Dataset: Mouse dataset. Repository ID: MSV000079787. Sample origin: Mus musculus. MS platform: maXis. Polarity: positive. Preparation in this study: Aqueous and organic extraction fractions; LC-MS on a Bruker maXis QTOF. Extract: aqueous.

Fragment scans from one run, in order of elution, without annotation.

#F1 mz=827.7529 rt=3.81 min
       idx       mass          I
         1   129.1019        100
         2   183.1495         12
         3   213.0863         29
         4   226.1177         33
         5   240.1344         18
         6   244.1290         23
         7   258.1074         12
         8   313.1861         20
         9   344.1255         13
        10   773.8968         11

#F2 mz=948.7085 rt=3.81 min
       idx       mass          I
         1   227.0655         29
         2   245.0768         18
         3   258.1055         13
         4   288.1150         18
         5   316.1137        100
         6   317.1160         22
         7   387.1508         65
         8   388.1512         12
         9   486.2177         14
        10   948.7155         10

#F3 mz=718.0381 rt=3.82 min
       idx       mass          I
         1   129.1022        100
         2   213.0858         17
         3   226.1206         27
         4   244.1285         15
         5   260.1927         18
         6   415.1649         14
         7   545.2180         19
         8   585.2590         14
         9   629.2937         17
        10   718.0391         31

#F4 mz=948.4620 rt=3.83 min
       idx       mass          I
         1   227.0656         42
         2   245.0762         22
         3   258.1064         13
         4   288.1194         27
         5   301.1509         16
         6   316.1141        100
         7   317.1154         13
         8   387.1508         72
         9   388.1536         12
        10   948.4675         17

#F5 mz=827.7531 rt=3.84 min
       idx       mass          I
         1   129.1015        100
         2   183.1513         13
         3   213.0856         19
         4   226.1170         36
         5   227.0659         13
         6   240.1332         30
         7   244.1319         25
         8   313.1874         16
         9   344.1245         14
        10   415.1598         13

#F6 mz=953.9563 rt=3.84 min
       idx       mass          I
         1   129.1022         18
         2   227.0703         34
         3   283.1381         17
         4   288.1138         41
         5   301.1462         17
         6   316.1153        100
         7   317.1137         24
         8   387.1506         85
         9   738.3893         17
        10   953.9562         17

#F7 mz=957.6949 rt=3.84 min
       idx       mass          I
         1   129.1000         26
         2   133.0577         28
         3   227.0679         49
         4   245.0768         61
         5   288.1167         51
         6   316.1169        100
         7   317.1190         24
         8   369.1359         34
         9   387.1513         68
        10   814.4224         25

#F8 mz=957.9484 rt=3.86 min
       idx       mass          I
         1   141.1086         25
         2   227.0679         29
         3   245.0781         44
         4   288.1178         33
         5   298.0983         29
         6   316.1142        100
         7   317.1167         29
         8   387.1493         73
         9   953.6951         24
        10   957.9601         24

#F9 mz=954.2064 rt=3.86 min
       idx       mass          I
         1   141.1020         28
         2   187.0714         23
         3   204.0947         22
         4   216.1007         21
         5   227.0667         29
         6   245.0768         44
         7   316.1136        100
         8   372.1841         19
         9   387.1500         81
        10   954.2177         25

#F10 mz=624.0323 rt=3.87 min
       idx       mass          I
         1   475.9936          3
         2   477.9884          5
         3   540.0048         12
         4   558.0192          4
         5   622.0290        100

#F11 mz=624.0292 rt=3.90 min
       idx       mass          I
         1   129.1008          3
         2   477.9879          6
         3   540.0069         15
         4   558.0161          5
         5   622.0289        100

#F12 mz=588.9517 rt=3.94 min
       idx       mass          I
         1   102.0516         29
         2   120.0809         25
         3   129.1021        100
         4   185.0900         29
         5   213.0864         25
         6   226.1193         59
         7   235.1091         24
         8   244.1271         32
         9   461.2736         27
        10   530.1892         29

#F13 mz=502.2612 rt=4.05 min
       idx       mass          I
         1   102.0522         23
         2   120.0791         35
         3   129.1020        100
         4   159.0796         22
         5   187.0680         18
         6   207.1131         27
         7   209.0911         25
         8   213.0850         22
         9   226.1169         18
        10   244.1342         23

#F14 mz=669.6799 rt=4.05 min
       idx       mass          I
         1   120.0776         29
         2   129.1011         42
         3   136.0758         22
         4   155.1149         21
         5   226.1196         38
         6   242.1823         20
         7   252.1048         23
         8   318.1010         21
         9   454.2372         22
        10   622.0259        100

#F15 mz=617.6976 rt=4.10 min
       idx       mass          I
         1   104.0541         27
         2   129.1023        100
         3   207.1121         23
         4   226.1200         51
         5   235.1111         24
         6   240.1341         34
         7   244.1277         22
         8   477.9970         42
         9   540.0039         95
        10   569.2559         40

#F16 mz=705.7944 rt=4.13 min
       idx       mass          I
         1   120.0794         25
         2   129.1009        100
         3   187.0726         21
         4   207.1143         18
         5   213.0883         20
         6   216.0999         15
         7   226.1193         14
         8   244.1289         24
         9   327.1968         14
        10   569.2487         17

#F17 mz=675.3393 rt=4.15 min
       idx       mass          I
         1   110.0721         26
         2   129.0996        100
         3   130.1033         24
         4   213.0842         30
         5   226.1180         26
         6   244.1308         37
         7   380.1844         24
         8   508.2780         23
         9   544.1942         41
        10   632.3134         27

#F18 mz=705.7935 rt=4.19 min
       idx       mass          I
         1   104.0535         43
         2   129.1012        100
         3   185.0915         31
         4   197.1261         31
         5   207.1131         40
         6   226.1168         49
         7   240.1325         38
         8   244.1252         56
         9   569.2578         85
        10   591.3080         29

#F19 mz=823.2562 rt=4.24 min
       idx       mass          I
         1   129.1017        100
         2   209.0890         21
         3   213.0835         33
         4   226.1205         27
         5   230.1501         27
         6   244.1297         38
         7   270.0995         21
         8   456.2299         21
         9   530.1850         21
        10   569.2476         22

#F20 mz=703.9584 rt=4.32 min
       idx       mass          I
         1   120.0810         45
         2   129.0647         37
         3   129.1008        100
         4   169.1310         39
         5   196.1420         41
         6   214.1533         83
         7   224.1410         51
         8   277.1209         36
         9   500.2511         37
        10   644.0042         38

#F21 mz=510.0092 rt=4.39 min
       idx       mass          I
         1   120.0788         45
         2   129.1015        100
         3   130.1051         29
         4   184.1136         19
         5   215.1386         39
         6   216.1332         22
         7   226.1183         50
         8   240.1337         21
         9   244.1255         27
        10   478.2263         21

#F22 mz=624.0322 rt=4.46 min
       idx       mass          I
         1   393.9706          4
         2   477.9889          6
         3   540.0063         14
         4   558.0158          4
         5   622.0287        100
         6   624.0300          3

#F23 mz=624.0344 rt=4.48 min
       idx       mass          I
         1   393.9716          4
         2   455.9885          3
         3   477.9881          5
         4   540.0055         14
         5   558.0139          4
         6   622.0291        100
         7   624.0283          3

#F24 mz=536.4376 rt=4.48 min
       idx       mass          I
         1   129.0994         29
         2   269.9741         15
         3   341.1359         14
         4   364.0033         14
         5   448.3387         28
         6   449.3430         22
         7   465.3728         15
         8   490.1626         19
         9   519.4127         24
        10   536.4347        100

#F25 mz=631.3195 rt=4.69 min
       idx       mass          I
         1   104.0479         26
         2   121.0840         26
         3   129.1015        100
         4   200.1390         44
         5   226.1185         34
         6   244.1308         52
         7   274.2104         24
         8   345.2375         27
         9   569.2537         25
        10   613.2661         26

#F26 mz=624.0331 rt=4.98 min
       idx       mass          I
         1   393.9708          4
         2   413.9756          3
         3   455.9865          3
         4   475.9911          3
         5   477.9872          5
         6   540.0060         12
         7   558.0159          7
         8   622.0284        100

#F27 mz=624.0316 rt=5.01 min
       idx       mass          I
         1   393.9697          4
         2   455.9897          4
         3   475.9949          4
         4   477.9896          5
         5   540.0055         14
         6   558.0161          5
         7   622.0288        100
         8   624.0325          4

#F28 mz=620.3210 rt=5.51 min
       idx       mass          I
         1   331.9529         17
         2   351.9597         13
         3   393.9726         21
         4   413.9762         16
         5   415.9717         20
         6   455.9891         25
         7   475.9937         25
         8   477.9881         48
         9   540.0076        100
        10   558.0168         36

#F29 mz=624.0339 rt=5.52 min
       idx       mass          I
         1   393.9702          4
         2   455.9850          3
         3   477.9863          4
         4   540.0052         15
         5   558.0176          4
         6   622.0290        100

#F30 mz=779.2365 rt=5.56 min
       idx       mass          I
         1   110.0710         53
         2   129.1013        100
         3   136.0747         37
         4   149.0755         36
         5   186.1232         31
         6   243.0897         33
         7   260.1073         50
         8   373.1910         33
         9   401.1738         36
        10   725.9351         32

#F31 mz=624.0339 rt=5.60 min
       idx       mass          I
         1   477.9902          6
         2   540.0065         13
         3   558.0176          5
         4   622.0292        100
         5   624.0289          3

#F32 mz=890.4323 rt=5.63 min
       idx       mass          I
         1   129.1035        100
         2   155.0824         50
         3   201.1221         48
         4   226.1537         44
         5   244.1297         51
         6   327.1372         42
         7   331.1623         71
         8   384.1445         48
         9   645.3456         43
        10   712.3248         45

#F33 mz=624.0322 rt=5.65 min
       idx       mass          I
         1   331.9521          3
         2   393.9713          5
         3   475.9948          4
         4   477.9884          6
         5   540.0062         13
         6   558.0187          6
         7   622.0293        100

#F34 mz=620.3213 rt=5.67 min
       idx       mass          I
         1   351.9624         12
         2   393.9690         23
         3   413.9784         15
         4   415.9723         17
         5   455.9862         20
         6   475.9933         19
         7   477.9905         38
         8   540.0044        100
         9   541.0115         15
        10   558.0168         36

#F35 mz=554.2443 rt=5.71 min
       idx       mass          I
         1   158.0760          2
         2   183.1076          2
         3   359.2369          3
         4   500.2170          4
         5   518.2279          4
         6   536.2347         12
         7   536.3112          3
         8   537.2391          5
         9   538.2338          4
        10   554.2449        100

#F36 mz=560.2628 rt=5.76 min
       idx       mass          I
         1   242.0122         15
         2   337.2533         21
         3   500.2069         13
         4   504.2087         14
         5   506.2237         15
         6   524.2441         15
         7   549.7750         13
         8   555.2617         13
         9   558.2343         22
        10   560.2592        100

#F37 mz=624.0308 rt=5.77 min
       idx       mass          I
         1   455.9873          3
         2   477.9901          7
         3   540.0050         15
         4   558.0143          3
         5   622.0291        100
         6   624.0319          3

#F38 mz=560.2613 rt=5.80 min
       idx       mass          I
         1   337.2561         23
         2   403.8880         19
         3   406.0347         19
         4   439.3683         23
         5   467.6944         19
         6   506.2315         21
         7   557.3833         30
         8   558.2443         20
         9   558.3943         22
        10   560.2599        100

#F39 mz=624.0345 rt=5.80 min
       idx       mass          I
         1   393.9683          3
         2   415.9738          3
         3   455.9863          3
         4   475.9906          4
         5   477.9900          6
         6   540.0055         16
         7   558.0169          5
         8   622.0291        100
         9   624.0259          4

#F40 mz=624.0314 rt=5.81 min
       idx       mass          I
         1   393.9716          4
         2   455.9848          3
         3   475.9950          5
         4   477.9886          6
         5   540.0061         13
         6   558.0197          4
         7   622.0289        100
         8   624.0355          4

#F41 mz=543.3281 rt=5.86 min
       idx       mass          I
         1   123.9457         12
         2   129.1011         12
         3   130.0481         12
         4   266.9286         12
         5   305.7187         14
         6   324.1534         13
         7   339.2236         12
         8   398.3517         12
         9   416.2444         13
        10   543.3250        100

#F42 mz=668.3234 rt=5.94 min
       idx       mass          I
         1   102.0551         19
         2   133.0934         13
         3   145.0705         19
         4   410.2323         19
         5   425.0856         13
         6   477.9781         12
         7   540.0042         17
         8   607.3021         14
         9   622.0250        100
        10   623.0374         23

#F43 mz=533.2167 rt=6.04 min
       idx       mass          I
         1   142.9384        100
         2   355.2612         24
         3   399.9896         22
         4   404.1559         20
         5   417.2371         51
         6   418.2407         22
         7   429.2226         25
         8   435.2510         23
         9   465.2510         24
        10   533.2178         24

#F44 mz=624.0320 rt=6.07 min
       idx       mass          I
         1   393.9713          4
         2   455.9893          4
         3   477.9886          5
         4   540.0057         14
         5   558.0179          5
         6   622.0286        100

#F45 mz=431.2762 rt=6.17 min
       idx       mass          I
         1   198.1437         12
         2   263.0569         14
         3   287.1924         13
         4   315.1262         12
         5   337.1957         12
         6   349.1036         14
         7   355.2669         15
         8   356.2886         12
         9   388.2435         14
        10   431.2764        100

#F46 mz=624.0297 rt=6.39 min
       idx       mass          I
         1   393.9695          4
         2   475.9929          3
         3   477.9907          5
         4   540.0051         12
         5   558.0152          4
         6   622.0284        100
         7   624.0379          3

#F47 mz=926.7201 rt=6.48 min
       idx       mass          I
         1   120.0808         15
         2   136.0801         20
         3   159.0868         18
         4   162.1102         17
         5   187.1115         15
         6   201.0824         15
         7   464.2815         13
         8   649.0414         13
         9   749.4485         14
        10   926.7159        100

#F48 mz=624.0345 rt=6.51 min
       idx       mass          I
         1   393.9689          3
         2   413.9762          3
         3   415.9735          3
         4   475.9959          3
         5   477.9922          5
         6   540.0035         12
         7   558.0158          5
         8   622.0284        100

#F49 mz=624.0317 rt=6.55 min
       idx       mass          I
         1   393.9708          3
         2   477.9898          5
         3   540.0043         12
         4   558.0168          3
         5   622.0283        100
         6   624.0339          3

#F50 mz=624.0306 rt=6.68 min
       idx       mass          I
         1   393.9713          3
         2   477.9898          5
         3   540.0061         13
         4   558.0162          4
         5   622.0288        100
         6   624.0366          3

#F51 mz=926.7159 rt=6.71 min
       idx       mass          I
         1   120.0772         22
         2   129.1035         30
         3   130.1073         17
         4   136.0766         24
         5   159.0884         22
         6   171.1181         16
         7   183.1526         30
         8   240.1394         17
         9   795.3923         18
        10   926.7194        100

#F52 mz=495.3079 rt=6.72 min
       idx       mass          I
         1   159.1156         11
         2   160.1221          8
         3   209.1332          8
         4   233.1968          9
         5   313.2214          7
         6   389.0282          8
         7   394.3156         10
         8   438.3598         11
         9   438.8705         12
        10   495.3053        100

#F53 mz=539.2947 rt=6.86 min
       idx       mass          I
         1   188.9300         11
         2   286.0165         10
         3   303.8978         12
         4   326.9325         12
         5   448.2315         14
         6   456.2560         10
         7   465.2465         11
         8   495.3035         15
         9   497.3186         12
        10   539.2950        100

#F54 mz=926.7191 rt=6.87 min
       idx       mass          I
         1   120.0806         21
         2   129.1008         21
         3   200.1335         14
         4   217.1320         12
         5   245.1219         16
         6   246.1302         13
         7   473.2340         12
         8   599.2783         12
         9   675.3546         16
        10   926.7076        100

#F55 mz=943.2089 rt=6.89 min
       idx       mass          I
         1   129.1005         66
         2   136.0737         29
         3   159.0909        100
         4   199.0686         27
         5   230.1488         33
         6   235.0905         35
         7   473.6820         29
         8   615.2443         37
         9   706.3779         33
        10   818.4521         28

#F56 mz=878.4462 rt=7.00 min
       idx       mass          I
         1   101.0675         17
         2   120.0802         36
         3   129.1014        100
         4   159.0927         21
         5   200.1434         17
         6   240.1328         31
         7   293.1069         16
         8   311.1784         17
         9   458.2158         20
        10   499.2462         15

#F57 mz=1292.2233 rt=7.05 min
       idx       mass          I
         1   120.0797         17
         2   229.0838         28
         3   244.0928        100
         4   246.1070         26
         5   343.1591         17
         6   357.1429         90
         7   357.1723         59
         8   358.1469         23
         9   399.1887         17
        10   470.2206         45

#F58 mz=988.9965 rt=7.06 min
       idx       mass          I
         1   120.0796         45
         2   129.1018         38
         3   136.0753         33
         4   227.1022         28
         5   229.0831         52
         6   231.0973         26
         7   244.0920        100
         8   246.1090         50
         9   357.1392         47
        10   808.4052         31

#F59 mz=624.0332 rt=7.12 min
       idx       mass          I
         1   393.9731          4
         2   475.9924          4
         3   477.9892          4
         4   540.0056         14
         5   558.0155          4
         6   622.0291        100

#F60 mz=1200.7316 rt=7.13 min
       idx       mass          I
         1   120.0803         34
         2   129.1007         36
         3   136.0773         25
         4   216.0945         27
         5   227.0993         28
         6   244.0924        100
         7   246.1105         37
         8   319.2008         27
         9   357.1413         60
        10   470.2205         35
